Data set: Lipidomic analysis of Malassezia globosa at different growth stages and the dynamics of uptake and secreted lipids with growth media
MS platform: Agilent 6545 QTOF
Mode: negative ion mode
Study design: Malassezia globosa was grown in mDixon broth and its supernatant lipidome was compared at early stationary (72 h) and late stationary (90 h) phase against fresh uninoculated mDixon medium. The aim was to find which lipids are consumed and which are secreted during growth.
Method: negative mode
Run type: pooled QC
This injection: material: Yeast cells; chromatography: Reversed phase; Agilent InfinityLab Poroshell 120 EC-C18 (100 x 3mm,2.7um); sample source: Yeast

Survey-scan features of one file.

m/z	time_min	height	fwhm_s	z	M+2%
532.290	0.84	1.3e3	4	1	-
157.087	0.84	1.0e3	5	-	-
213.114	0.85	3.0e3	4	-	-
481.117	0.85	2.7e3	3	-	-
937.599	0.85	2.6e3	3	1	-
423.276	0.85	1.7e3	4	1	-
483.113	0.85	1.7e3	3	-	-
1416.900	0.85	1.4e3	2	1	-
387.002	0.85	1.3e3	5	-	-
1432.869	0.85	1.2e3	2	1	62
1438.884	0.85	1.2e3	3	1	-
304.003	0.85	1.1e3	4	-	-
185.099	0.85	1.6e3	2	-	-
578.296	0.85	1.1e3	3	-	-
770.316	0.86	2.0e3	4	1	48
527.299	0.86	1.9e3	3	-	-
562.272	0.86	1.1e3	3	-	-
169.123	0.86	1.0e3	4	-	-
183.103	0.86	1.6e3	6	-	-
273.172	0.87	2.7e3	2	-	-
271.156	0.87	1.9e3	3	-	-
511.303	0.87	1.9e3	4	1	-
341.198	0.87	1.2e3	9	-	-
464.990	0.87	1.1e3	1	-	-
460.271	0.88	2.2e3	5	-	-
109.041	0.88	1.5e3	4	-	-
933.582	0.88	1.4e3	2	1	-
782.896	0.88	1.0e3	5	-	-
756.894	0.89	1.3e3	3	-	-
533.310	0.89	1.2e3	3	-	-
490.300	0.89	2.8e3	3	-	-
560.286	0.89	2.8e3	3	1	-
447.336	0.89	1.9e3	3	-	-
915.574	0.89	1.6e3	1	1	-
198.150	0.89	1.0e3	3	-	-
925.617	0.90	2.3e3	2	1	-
133.009	0.90	2.0e3	4	-	-
562.300	0.90	1.9e3	4	-	-
768.306	0.90	1.6e3	4	-	-
287.187	0.90	1.6e3	3	-	-
770.304	0.90	1.4e3	2	-	-
197.118	0.90	1.3e3	5	-	-
449.255	0.90	1.3e3	4	-	-
157.016	0.90	1.3e3	2	-	-
758.470	0.90	1.1e3	2	-	-
327.219	0.90	2.8e3	6	1	-
481.283	0.90	2.7e3	3	-	-
435.276	0.90	2.1e3	3	1	60
876.563	0.90	2.1e3	2	1	-
898.589	0.90	2.1e3	2	1	-
337.206	0.90	1.7e3	3	-	-
868.559	0.90	1.7e3	2	1	-
923.601	0.90	1.7e3	2	-	-
183.139	0.90	1.6e3	2	-	-
544.190	0.90	1.5e3	2	-	-
886.600	0.90	1.5e3	2	-	-
353.202	0.90	1.4e3	4	-	-
209.118	0.90	1.4e3	2	-	-
242.141	0.90	1.2e3	3	-	-
953.615	0.90	1.1e3	1	-	-
772.485	0.90	1.0e3	4	-	-
139.007	0.91	3.1e3	4	-	-
406.269	0.91	2.7e3	3	-	-
595.294	0.91	2.6e3	2	-	-
520.295	0.91	2.6e3	2	-	-
813.553	0.91	2.3e3	2	1	-
495.298	0.91	2.3e3	3	-	-
872.590	0.91	2.0e3	2	1	-
309.175	0.91	2.0e3	3	-	-
567.283	0.91	1.9e3	3	-	-
914.601	0.91	1.8e3	2	1	-
831.560	0.91	1.8e3	3	-	-
840.567	0.91	1.8e3	2	-	-
480.324	0.91	1.8e3	3	-	-
219.061	0.91	1.7e3	2	-	-
880.576	0.91	1.6e3	2	1	-
301.202	0.91	1.5e3	2	-	-
487.265	0.91	1.5e3	2	-	-
853.524	0.91	1.5e3	2	-	-
475.269	0.91	1.5e3	3	-	-
858.586	0.91	1.4e3	2	-	-
566.285	0.91	1.3e3	3	-	-
369.229	0.91	1.3e3	4	-	-
460.307	0.91	1.3e3	4	-	-
311.188	0.91	1.2e3	2	-	-
546.187	0.91	1.2e3	2	-	-
324.182	0.91	1.0e3	4	-	-
884.589	0.91	2.8e3	3	1	-
497.293	0.91	2.7e3	2	-	-
747.489	0.91	2.6e3	2	1	-
593.407	0.91	2.3e3	2	1	-
421.228	0.91	2.0e3	4	1	-
343.213	0.91	2.0e3	4	-	-
521.296	0.91	1.9e3	3	-	-
463.291	0.91	1.7e3	3	-	-
325.203	0.91	1.5e3	4	-	-
852.562	0.91	1.4e3	2	-	-
514.284	0.91	1.4e3	3	1	-
397.227	0.91	1.4e3	4	-	-
314.198	0.91	1.3e3	3	-	-
345.229	0.91	1.3e3	6	-	-
297.153	0.91	1.2e3	4	-	-
371.245	0.91	1.2e3	5	-	-
594.296	0.91	1.1e3	3	-	-
565.282	0.91	1.1e3	2	-	-
811.538	0.91	1.0e3	2	-	-
450.292	0.92	3.0e3	3	-	-
293.179	0.92	2.9e3	3	-	-
445.279	0.92	2.0e3	3	-	-
299.186	0.92	1.6e3	2	-	-
581.408	0.92	1.4e3	2	-	-
482.284	0.92	1.3e3	3	-	-
523.289	0.92	1.3e3	3	-	-
939.598	0.93	2.9e3	2	1	-
900.588	0.93	2.2e3	2	1	-
127.113	0.93	2.1e3	2	-	-
392.230	0.93	1.9e3	3	-	-
211.115	0.93	1.6e3	3	-	-
373.260	0.93	1.4e3	3	-	-
139.113	0.93	1.4e3	2	-	-
922.565	0.93	1.2e3	2	-	-
957.608	0.93	1.2e3	1	1	-
367.212	0.93	1.2e3	5	-	-
129.021	0.93	1.1e3	3	-	-
838.584	0.93	2.7e3	2	1	-
555.294	0.93	2.6e3	2	1	-
468.979	0.93	2.2e3	4	1	37
479.284	0.93	2.2e3	3	-	-
737.522	0.93	2.0e3	2	1	-
971.622	0.93	1.7e3	2	1	-
804.476	0.93	1.6e3	2	-	-
818.490	0.93	1.6e3	2	-	-
365.211	0.93	1.5e3	2	-	-
199.114	0.93	1.2e3	2	-	-
239.129	0.93	1.2e3	3	-	-
832.507	0.93	1.2e3	3	1	-
354.234	0.93	1.1e3	3	-	-
969.605	0.93	1.1e3	2	-	-
355.231	0.94	3.1e3	2	1	-
349.203	0.94	1.1e3	8	-	-
373.242	0.94	1.6e3	2	-	-
970.609	0.94	1.2e3	2	-	-
953.609	0.94	1.0e3	2	1	-
338.198	0.95	2.5e3	3	-	-
387.149	0.95	2.3e3	2	-	-
569.308	0.95	1.7e3	2	-	-
539.299	0.95	1.6e3	4	-	-
999.618	0.95	1.3e3	2	1	-
607.351	0.95	1.3e3	2	-	-
171.103	0.95	1.1e3	2	-	-
165.056	0.95	2.0e3	2	-	-
463.306	0.96	2.3e3	4	-	-
474.289	0.96	1.9e3	5	-	-
403.250	0.96	1.9e3	5	1	-
434.292	0.96	1.5e3	4	1	-
359.282	0.96	1.3e3	2	-	-
211.134	0.96	1.1e3	4	-	-
419.245	0.96	1.1e3	3	-	-
505.331	0.96	1.9e3	2	-	-
426.266	0.96	1.7e3	2	1	-
265.875	0.96	1.7e3	4	-	-
940.630	0.96	1.6e3	2	-	-
394.888	0.96	1.2e3	2	-	-
363.773	0.96	1.2e3	3	-	-
469.282	0.96	1.1e3	6	-	-
263.877	0.97	2.4e3	4	-	-
913.619	0.97	1.8e3	4	-	-
1390.901	0.97	1.3e3	4	-	-
608.323	0.97	1.2e3	2	-	-
875.579	0.97	1.2e3	3	1	-
134.007	0.97	1.2e3	2	-	-
936.582	0.97	1.2e3	9	-	-
606.327	0.97	1.1e3	5	-	-
535.323	0.98	1.8e3	4	-	-
479.267	0.98	1.5e3	2	-	-
433.260	0.98	1.4e3	3	-	-
452.319	0.98	1.3e3	2	-	-
561.323	0.99	2.9e3	3	-	-
257.176	0.99	2.5e3	3	1	-
560.333	0.99	1.6e3	3	-	-
935.579	0.99	1.6e3	5	-	-
486.283	0.99	1.5e3	4	-	-
533.317	0.99	1.5e3	2	-	-
1354.924	0.99	1.3e3	2	1	-
911.602	0.99	1.3e3	3	1	-
1391.902	0.99	1.2e3	4	-	-
921.609	1.00	1.9e3	5	-	-
893.590	1.00	1.7e3	3	-	-
590.317	1.00	1.5e3	8	1	-
186.956	1.00	1.2e3	5	-	-
880.577	1.00	2.4e3	2	1	-
485.288	1.00	1.4e3	4	-	-
444.276	1.01	2.2e3	2	-	-
520.312	1.01	1.4e3	4	-	-
506.349	1.01	1.3e3	2	-	-
512.279	1.01	1.3e3	2	-	-
837.537	1.01	1.2e3	1	1	-
985.639	1.01	1.2e3	1	-	-
947.597	1.01	1.1e3	2	1	-
468.262	1.01	1.1e3	1	-	-
928.625	1.01	2.0e3	4	1	-
132.013	1.01	2.0e3	3	-	-
477.269	1.01	1.5e3	2	-	-
876.563	1.01	1.4e3	2	1	-
521.312	1.01	1.0e3	4	-	-
593.278	1.01	1.0e3	2	-	-
255.161	1.02	1.8e3	2	-	-
841.550	1.02	1.7e3	1	-	-
593.408	1.02	1.3e3	1	-	-
213.131	1.03	1.6e3	2	-	-
637.137	1.03	1.4e3	4	-	-
490.319	1.03	1.1e3	3	-	-
259.192	1.03	1.8e3	4	-	-
743.499	1.03	1.3e3	8	1	-
789.519	1.04	3.1e3	4	1	-
548.233	1.04	2.8e3	4	1	-
758.489	1.04	1.6e3	5	-	-
550.201	1.04	1.4e3	3	-	-
496.308	1.04	1.3e3	4	-	-
643.439	1.04	1.5e3	4	-	-
965.610	1.04	1.3e3	5	1	-
715.467	1.04	1.3e3	7	-	-
1369.308	1.04	1.2e3	4	1	-
891.650	1.04	1.1e3	2	-	-
475.307	1.04	1.1e3	6	-	-
746.470	1.05	1.7e3	6	1	-
445.174	1.05	1.4e3	2	-	-
890.823	1.05	1.2e3	2	-	-
445.193	1.05	1.1e3	3	-	-
475.293	1.05	1.5e3	4	-	-
890.690	1.05	1.4e3	2	-	-
922.619	1.05	1.4e3	4	-	-
949.615	1.05	1.2e3	6	1	-
1355.926	1.05	1.1e3	4	1	-
474.303	1.06	2.8e3	5	-	-
538.313	1.06	1.7e3	5	1	28
445.110	1.06	1.3e3	4	-	-
572.330	1.06	1.1e3	7	-	-
534.308	1.06	3.0e3	3	-	-
589.324	1.06	1.9e3	9	-	-
742.495	1.06	1.9e3	7	-	-
786.521	1.06	1.8e3	2	1	-
870.543	1.06	1.2e3	4	-	-
604.293	1.06	1.2e3	3	-	-
724.485	1.06	1.0e3	6	-	-
714.464	1.07	2.8e3	4	-	-
1368.917	1.07	2.7e3	5	1	49
231.160	1.07	2.7e3	3	-	-
495.314	1.07	1.8e3	3	-	-
515.325	1.07	1.4e3	9	1	-
132.013	1.07	1.3e3	4	-	-
975.614	1.07	1.2e3	4	1	-
1384.886	1.08	2.2e3	5	1	57
533.309	1.08	1.8e3	2	-	-
477.323	1.09	1.5e3	3	-	-
516.296	1.09	1.7e3	7	-	-
311.224	1.10	1.4e3	4	-	-
363.254	1.10	1.3e3	3	-	-
1390.898	1.10	1.2e3	3	1	-
573.173	1.10	1.2e3	4	-	-
399.240	1.11	2.6e3	2	1	-
428.282	1.11	1.7e3	4	1	-
105.017	1.11	1.0e3	4	-	-
357.230	1.12	1.6e3	5	-	-
116.025	1.12	1.2e3	8	-	-
122.036	1.12	1.1e3	5	-	-
533.286	1.12	1.4e3	7	-	-
330.237	1.12	1.0e3	5	-	-
393.265	1.13	1.7e3	4	-	-
221.800	1.13	1.2e3	5	-	-
169.834	1.13	1.1e3	4	-	-
223.798	1.14	1.5e3	6	-	-
109.041	1.14	1.6e3	8	-	-
170.833	1.14	1.5e3	5	-	-
248.972	1.15	2.8e3	10	-	-
576.318	1.15	1.8e3	3	-	-
452.275	1.16	2.3e3	2	-	-
506.331	1.16	1.9e3	3	1	-
449.273	1.16	1.4e3	1	-	-
525.320	1.16	2.6e3	3	1	-
125.899	1.16	1.9e3	10	-	-
441.243	1.16	1.4e3	3	-	-
925.651	1.16	1.3e3	2	1	-
578.335	1.16	1.3e3	3	-	-
563.306	1.16	1.0e3	2	-	-
939.636	1.17	1.4e3	3	1	-
460.308	1.17	1.1e3	4	-	-
498.272	1.17	2.9e3	3	1	-
841.547	1.17	2.2e3	2	1	-
528.319	1.17	1.7e3	3	-	-
869.544	1.17	1.4e3	2	1	-
501.300	1.17	1.4e3	2	-	-
549.270	1.17	1.3e3	3	-	-
928.654	1.17	1.2e3	1	-	-
478.287	1.17	1.0e3	6	-	-
520.289	1.17	1.0e3	2	-	-
479.283	1.18	2.9e3	8	-	-
901.605	1.18	2.4e3	2	1	-
525.289	1.18	2.0e3	3	1	-
914.638	1.18	1.3e3	2	1	-
436.319	1.18	1.3e3	3	-	-
203.017	1.18	1.1e3	3	-	-
327.219	1.19	2.1e3	4	-	-
205.014	1.19	2.0e3	7	-	-
211.134	1.19	1.5e3	3	-	-
119.025	1.19	1.4e3	5	-	-
331.250	1.19	1.0e3	5	-	-
520.365	1.19	1.4e3	2	1	-
480.289	1.20	1.6e3	6	-	-
239.062	1.20	1.3e3	3	-	-
168.836	1.20	1.2e3	2	-	-
107.025	1.20	1.2e3	3	-	-
467.303	1.20	1.2e3	2	-	-
213.150	1.20	1.1e3	2	-	-
287.223	1.20	1.8e3	3	-	-
561.281	1.20	1.0e3	3	-	-
223.134	1.21	1.8e3	2	-	-
257.177	1.21	1.3e3	5	-	-
223.028	1.21	1.2e3	2	-	-
285.208	1.21	1.2e3	8	-	-
255.234	1.21	1.1e3	9	-	-
802.496	1.21	2.9e3	2	1	-
123.902	1.21	2.5e3	10	-	-
788.481	1.21	2.4e3	2	1	-
564.315	1.21	2.0e3	2	-	-
616.319	1.21	1.6e3	2	-	-
975.593	1.21	1.2e3	2	1	-
589.320	1.21	1.1e3	3	-	-
512.280	1.22	3.1e3	3	-	-
942.633	1.22	2.3e3	2	1	-
131.014	1.22	2.2e3	2	-	-
204.017	1.22	2.0e3	3	-	-
520.307	1.22	1.9e3	2	-	-
534.346	1.22	1.9e3	3	-	-
259.192	1.22	1.8e3	3	-	-
928.600	1.22	1.7e3	2	1	-
337.206	1.22	1.6e3	7	-	-
366.229	1.22	1.3e3	3	-	-
139.007	1.22	2.8e3	2	-	-
906.571	1.22	2.6e3	2	1	-
133.009	1.22	2.6e3	2	-	-
132.013	1.22	2.2e3	2	-	-
312.173	1.22	1.4e3	7	-	-
494.299	1.22	1.2e3	8	-	-
838.583	1.23	2.9e3	4	1	-
856.596	1.23	2.5e3	4	1	-
523.289	1.23	2.2e3	5	1	-
545.290	1.23	2.1e3	4	-	-
522.288	1.23	1.7e3	3	-	-
566.287	1.23	1.7e3	2	-	-
594.299	1.23	1.7e3	5	-	-
574.201	1.23	1.4e3	2	-	-
568.291	1.23	1.4e3	5	-	-
297.154	1.23	1.3e3	6	-	-
353.201	1.23	1.2e3	4	-	-
544.295	1.23	1.2e3	7	-	-
397.228	1.23	1.1e3	2	-	-
497.293	1.24	2.8e3	6	-	-
571.293	1.24	1.8e3	4	1	-
421.227	1.24	1.5e3	8	-	-
493.299	1.24	1.5e3	4	-	-
813.554	1.24	1.4e3	4	1	-
475.269	1.24	1.3e3	8	-	-
493.281	1.24	1.2e3	4	-	-
570.296	1.24	1.1e3	7	-	-
487.266	1.24	1.8e3	4	1	-
547.297	1.24	1.4e3	4	-	-
1230.845	1.24	1.2e3	3	-	-
705.442	1.24	1.1e3	4	1	-
451.313	1.24	1.1e3	2	-	-
810.338	1.24	1.1e3	2	-	-
290.141	1.25	3.0e3	4	1	-
858.581	1.25	2.6e3	4	-	-
1261.805	1.25	1.9e3	3	1	41
810.166	1.25	1.4e3	2	-	-
810.409	1.25	1.2e3	2	-	-
809.435	1.25	1.2e3	2	-	-
810.478	1.25	1.1e3	2	-	-
883.560	1.25	1.0e3	5	-	-
265.149	1.25	2.7e3	6	-	-
877.490	1.25	2.1e3	3	1	75
748.493	1.25	1.5e3	4	1	-
326.189	1.25	1.4e3	6	-	-
527.285	1.25	1.2e3	3	-	-
809.586	1.25	1.0e3	2	-	-
492.298	1.26	2.9e3	4	-	-
823.556	1.26	2.2e3	4	1	-
495.297	1.26	2.0e3	4	-	-
404.365	1.26	1.5e3	4	-	-
853.525	1.26	2.1e3	3	1	-
595.294	1.26	2.0e3	5	-	-
549.288	1.26	1.5e3	3	-	-
496.296	1.26	1.4e3	5	-	-
507.206	1.26	1.3e3	3	-	-
866.577	1.26	1.2e3	2	1	-
567.286	1.27	2.9e3	4	-	-
898.607	1.27	2.0e3	2	1	-
221.156	1.27	1.1e3	3	-	-
525.317	1.27	1.1e3	2	-	-
854.578	1.27	1.0e3	6	-	-
